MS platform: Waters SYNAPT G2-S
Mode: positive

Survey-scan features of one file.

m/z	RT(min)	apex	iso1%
191.143	29.34	1.0e3	-
163.112	29.34	9.3e2	-
353.230	29.34	9.1e2	-
726.531	29.34	8.5e2	-
638.480	29.34	7.8e2	-
254.145	29.34	6.9e2	-
349.235	29.34	6.2e2	-
493.160	29.34	6.1e2	-
155.107	29.34	5.9e2	-
309.279	29.34	5.4e2	-
171.150	29.34	3.5e2	-
682.504	29.37	8.9e2	-
327.216	29.37	8.6e2	-
474.112	29.37	8.2e2	-
203.179	29.37	7.6e2	-
236.167	29.37	7.2e2	-
176.110	29.37	7.0e2	-
233.190	29.37	7.0e2	-
268.262	29.37	6.7e2	-
355.191	29.37	6.5e2	-
625.302	29.37	6.5e2	-
484.598	29.37	5.6e2	-
159.058	29.37	4.6e2	-
205.196	29.37	4.4e2	-
399.235	29.37	4.2e2	-
121.065	29.37	3.8e2	-
620.360	29.42	1.1e3	-
513.130	29.42	1.1e3	-
627.320	29.42	1.0e3	-
594.455	29.42	7.0e2	-
265.105	29.42	6.1e2	-
955.345	29.42	5.5e2	-
245.226	29.42	5.1e2	-
461.189	29.42	4.7e2	-
473.180	29.42	4.6e2	-
228.200	29.42	3.9e2	-
83.086	29.46	8.1e2	-
462.217	29.46	6.6e2	-
269.210	29.46	6.2e2	-
261.183	29.46	5.7e2	-
215.179	29.46	5.2e2	-
135.045	29.46	5.1e2	-
443.205	29.49	1.1e3	-
593.338	29.49	9.4e2	-
261.221	29.49	7.6e2	-
456.239	29.49	6.7e2	-
225.184	29.49	6.5e2	-
355.071	29.53	1.1e3	-
919.398	29.53	1.1e3	-
946.212	29.53	1.0e3	-
593.328	29.53	9.6e2	-
383.312	29.53	7.0e2	-
272.295	29.53	6.1e2	-
488.624	29.53	4.3e2	-
297.278	29.56	1.1e3	-
181.159	29.56	1.0e3	-
280.233	29.56	8.9e2	-
511.192	29.56	7.5e2	-
165.164	29.56	6.2e2	-
235.205	29.56	6.1e2	-
267.231	29.56	6.0e2	-
420.317	29.56	5.7e2	-
256.263	29.56	5.5e2	-
117.071	29.56	5.1e2	-
119.049	29.56	4.9e2	-
311.220	29.56	4.9e2	-
365.229	29.56	4.7e2	-
482.404	29.56	4.7e2	-
463.300	29.56	4.3e2	-
226.216	29.60	8.8e2	-
289.216	29.60	6.2e2	-
295.188	29.60	6.0e2	-
259.169	29.60	5.6e2	-
591.282	29.60	5.6e2	-
325.235	29.60	5.5e2	-
217.194	29.60	5.2e2	-
223.064	29.65	1.1e3	-
237.079	29.65	4.7e2	-
377.324	29.65	3.7e2	-
213.185	29.69	6.7e2	-
455.183	29.69	6.0e2	-
185.133	29.69	4.2e2	-
118.086	29.69	3.6e2	-
240.268	29.72	5.4e2	-
270.279	29.72	4.8e2	-
399.270	29.75	1.1e3	-
284.266	29.75	7.2e2	-
294.241	29.75	7.1e2	-
528.657	29.75	6.8e2	-
217.196	29.75	6.3e2	-
195.174	29.75	6.2e2	-
223.206	29.75	5.5e2	-
134.117	29.75	5.2e2	-
261.185	29.75	4.3e2	-
534.643	29.79	1.0e3	-
299.162	29.79	9.9e2	-
488.630	29.79	6.5e2	-
323.255	29.79	6.3e2	-
339.253	29.79	5.8e2	-
303.231	29.79	5.7e2	-
299.258	29.79	5.2e2	-
147.080	29.79	3.8e2	-
193.122	29.84	7.3e2	-
458.272	29.84	7.2e2	-
337.274	29.84	5.8e2	-
143.086	29.84	5.6e2	-
761.216	29.84	3.6e2	-
183.174	29.88	1.1e3	-
411.269	29.88	7.8e2	-
612.183	29.88	7.5e2	-
239.200	29.88	6.6e2	-
369.279	29.88	4.2e2	-
1002.277	29.88	3.7e2	-
593.337	29.88	3.6e2	-
229.195	29.91	1.2e3	-
746.520	29.91	9.9e2	-
385.301	29.91	9.6e2	-
534.647	29.91	9.0e2	-
265.216	29.91	8.3e2	-
371.068	29.91	7.0e2	-
399.305	29.91	4.1e2	-
401.237	29.91	4.0e2	-
91.022	29.91	3.9e2	-
155.071	29.95	1.0e3	-
466.408	29.95	9.5e2	-
369.224	29.95	8.1e2	-
219.158	29.95	6.8e2	-
269.189	29.95	6.0e2	-
442.298	29.97	1.1e3	-
263.200	29.97	1.0e3	-
617.300	29.97	9.1e2	-
207.174	29.97	7.4e2	-
211.205	29.97	7.0e2	-
319.224	29.97	6.6e2	-
269.099	29.97	6.1e2	-
293.247	29.97	5.7e2	-
361.365	29.97	4.6e2	-
228.233	29.97	4.3e2	-
297.281	29.97	4.0e2	-
513.131	29.97	3.8e2	-
367.335	29.97	3.8e2	-
251.162	30.00	9.2e2	-
393.224	30.00	7.6e2	-
337.232	30.00	7.1e2	-
197.189	30.00	6.6e2	-
459.271	30.00	5.2e2	-
427.281	30.00	4.6e2	-
309.278	30.00	4.2e2	-
613.183	30.00	4.1e2	-
236.166	30.00	4.0e2	-
254.211	30.00	3.8e2	-
327.253	30.00	3.6e2	-
510.435	30.01	9.7e2	-
137.133	30.01	9.2e2	-
291.230	30.01	9.0e2	-
233.224	30.01	8.6e2	-
133.065	30.01	6.1e2	-
357.012	30.01	5.3e2	-
140.107	30.01	4.4e2	-
198.940	30.01	4.0e2	-
353.262	30.07	1.2e3	-
153.055	30.07	9.2e2	-
93.034	30.07	8.8e2	-
295.196	30.07	4.5e2	-
243.211	30.07	4.0e2	-
570.454	30.10	9.6e2	-
79.055	30.10	9.0e2	-
409.022	30.10	6.2e2	-
233.153	30.10	5.7e2	-
182.962	30.10	4.0e2	-
479.517	30.10	3.9e2	-
305.246	30.14	9.4e2	-
172.122	30.14	9.1e2	-
353.249	30.14	8.4e2	-
517.242	30.14	8.1e2	-
413.287	30.14	7.8e2	-
278.246	30.14	7.1e2	-
804.560	30.14	6.7e2	-
195.123	30.14	6.5e2	-
284.267	30.14	5.4e2	-
634.026	30.14	4.2e2	-
465.380	30.14	4.0e2	-
458.203	30.14	4.0e2	-
301.214	30.14	3.7e2	-
147.094	30.17	9.6e2	-
207.032	30.17	8.7e2	-
415.334	30.17	8.4e2	-
278.249	30.17	6.1e2	-
627.315	30.17	6.0e2	-
237.077	30.17	5.9e2	-
337.235	30.17	5.7e2	-
512.629	30.17	5.7e2	-
526.643	30.17	5.5e2	-
311.255	30.17	5.4e2	-
163.059	30.17	5.3e2	-
347.071	30.17	5.1e2	-
607.349	30.17	4.8e2	-
478.621	30.17	4.7e2	-
529.664	30.17	4.3e2	-
479.181	30.21	8.3e2	-
506.599	30.21	6.8e2	-
401.238	30.21	6.6e2	-
540.658	30.21	6.2e2	-
379.243	30.21	6.1e2	-
531.959	30.21	5.8e2	-
356.069	30.21	4.0e2	-
225.220	30.21	3.9e2	-
537.162	30.21	3.8e2	-
136.062	30.24	1.2e3	-
285.334	30.24	1.1e3	-
321.240	30.24	1.0e3	-
345.239	30.24	9.2e2	-
97.102	30.24	6.5e2	-
221.190	30.24	6.4e2	-
525.637	30.24	6.2e2	-
275.198	30.24	6.0e2	-
335.255	30.24	5.7e2	-
459.202	30.24	5.5e2	-
291.234	30.24	5.1e2	-
367.246	30.24	5.0e2	-
328.321	30.24	4.9e2	-
458.275	30.24	4.2e2	-
371.330	30.24	4.1e2	-
118.086	30.24	4.1e2	-
445.255	30.24	3.9e2	-
439.302	30.24	3.7e2	-
322.271	30.30	9.0e2	-
312.325	30.30	9.0e2	-
337.271	30.30	7.5e2	-
412.450	30.30	6.6e2	-
793.077	30.30	5.6e2	-
579.312	30.30	5.3e2	-
650.435	30.30	4.5e2	-
239.200	30.30	4.5e2	-
459.268	30.30	4.4e2	-
327.250	30.33	1.2e3	-
329.248	30.33	9.3e2	-
139.112	30.36	1.2e3	-
261.126	30.36	1.1e3	-
578.307	30.36	5.7e2	-
712.756	30.43	6.9e2	-
636.464	30.43	5.1e2	-
493.533	30.43	3.6e2	-
298.274	30.47	1.0e3	-
405.358	30.47	9.7e2	-
613.183	30.47	6.2e2	-
333.278	30.47	6.1e2	-
267.231	30.47	5.7e2	-
198.940	30.47	5.1e2	-
179.142	30.47	3.8e2	-
113.060	30.47	3.6e2	-
319.224	30.53	9.2e2	-
239.146	30.53	7.4e2	-
516.161	30.53	6.0e2	-
281.209	30.53	4.5e2	-
307.225	30.53	4.0e2	-
236.167	30.53	3.9e2	-
307.261	30.56	1.1e3	-
309.279	30.56	5.0e2	-
399.301	30.56	4.6e2	-
427.279	30.56	4.1e2	-
89.060	30.59	1.1e3	-
576.408	30.59	1.0e3	-
127.149	30.59	4.1e2	-
177.112	30.63	7.7e2	-
223.205	30.63	7.6e2	-
717.436	30.66	1.1e3	-
489.282	30.66	9.1e2	-
445.256	30.66	6.0e2	-
301.239	30.66	5.7e2	-
267.195	30.66	5.1e2	-
231.251	30.66	4.6e2	-
709.405	30.72	7.7e2	-
389.287	30.72	7.5e2	-
255.210	30.72	4.6e2	-
219.174	30.72	3.5e2	-
335.256	30.75	4.3e2	-
151.112	30.75	3.8e2	-
275.164	30.79	1.1e3	29
399.273	30.79	5.4e2	-
614.179	30.79	4.3e2	-
367.281	30.79	3.8e2	-
533.525	30.82	4.5e2	-
528.658	30.85	8.0e2	-
253.216	30.85	7.8e2	-
357.066	30.85	6.1e2	-
469.325	30.85	5.3e2	-
329.172	30.85	4.8e2	-
225.221	30.85	4.8e2	-
233.226	30.85	4.1e2	-
515.477	30.85	3.9e2	-
429.085	30.85	3.7e2	-
368.423	30.88	6.8e2	-
137.096	30.88	4.3e2	-
541.492	30.88	3.5e2	-
295.261	30.88	3.5e2	-
409.023	30.89	9.8e2	-
311.294	30.89	9.7e2	-
383.308	30.89	7.1e2	-
171.149	30.89	4.6e2	-
459.275	30.89	3.6e2	-
368.337	30.89	3.5e2	-
241.236	30.94	1.1e3	-
514.117	30.94	9.7e2	-
663.455	30.94	9.7e2	-
177.091	30.94	9.5e2	-
283.224	30.94	9.3e2	-
458.274	30.94	7.1e2	-
1078.306	30.94	3.7e2	-
514.536	30.97	7.5e2	-
269.244	30.97	7.2e2	-
445.265	30.97	7.1e2	-
305.247	30.97	6.8e2	-
1054.301	30.97	6.7e2	-
269.301	30.97	5.3e2	-
526.644	30.97	5.3e2	-
650.437	30.97	4.8e2	-
149.060	30.97	4.4e2	-
323.198	30.97	4.1e2	-
369.240	30.97	3.7e2	-
516.350	31.01	1.1e3	-
309.240	31.01	9.5e2	-
219.211	31.01	8.3e2	-
369.278	31.01	6.0e2	-
371.100	31.01	5.4e2	-
279.092	31.01	4.5e2	-
527.125	31.04	1.0e3	93
361.250	31.04	7.3e2	-
401.238	31.04	5.4e2	-
571.600	31.04	5.3e2	-
163.075	31.04	4.9e2	-
293.245	31.04	3.7e2	-
507.509	31.07	6.8e2	-
211.206	31.07	5.1e2	-
704.468	31.07	5.1e2	-
520.614	31.07	4.8e2	-
175.148	31.07	4.2e2	-
431.030	31.07	4.1e2	-
299.272	31.11	1.0e3	-
613.178	31.11	9.4e2	-
493.532	31.11	8.0e2	-
407.334	31.11	6.8e2	-
634.026	31.11	5.4e2	-
413.319	31.11	5.1e2	-
572.388	31.11	4.6e2	-
414.322	31.16	1.1e3	-
121.065	31.16	1.1e3	-
135.044	31.16	1.1e3	-
792.067	31.16	9.6e2	53
310.310	31.16	8.9e2	-
527.131	31.16	8.1e2	-
570.596	31.16	7.7e2	-
291.232	31.16	6.7e2	-
105.034	31.16	5.5e2	-
205.197	31.16	5.3e2	-
1003.287	31.16	4.8e2	-
97.969	31.16	4.5e2	-
285.221	31.16	3.6e2	-
133.029	31.20	1.1e3	-
507.326	31.20	9.5e2	-
567.327	31.20	9.1e2	-
523.299	31.20	8.3e2	-
513.131	31.20	7.2e2	-
371.293	31.20	6.4e2	-
531.957	31.20	5.4e2	-
77.039	31.20	4.9e2	-
173.079	31.20	4.2e2	-
351.269	31.23	1.2e3	-
261.127	31.23	1.0e3	-
463.303	31.23	1.0e3	-
644.456	31.23	9.1e2	-
700.515	31.23	5.2e2	-
763.213	31.23	4.9e2	-
465.499	31.23	3.9e2	-
411.019	31.23	3.9e2	-
816.698	31.27	9.3e2	-
540.445	31.27	7.4e2	-
507.547	31.27	7.1e2	-
584.471	31.27	6.8e2	-
369.275	31.27	5.9e2	-
423.242	31.27	4.4e2	-
561.557	31.27	3.6e2	-
536.163	31.30	1.2e3	-
529.672	31.30	9.9e2	-
479.516	31.30	9.8e2	-
367.334	31.30	9.7e2	-
523.165	31.30	8.6e2	-
479.396	31.30	8.5e2	-
550.430	31.30	7.4e2	-
415.321	31.30	7.3e2	-
409.019	31.30	7.2e2	-
177.164	31.30	6.7e2	-
1003.272	31.30	6.4e2	-
253.143	31.30	6.2e2	-
209.190	31.30	5.4e2	-
191.179	31.30	5.3e2	-
296.294	31.30	5.1e2	-
129.055	31.30	4.6e2	-
445.225	31.30	4.3e2	-
187.147	31.30	3.8e2	-
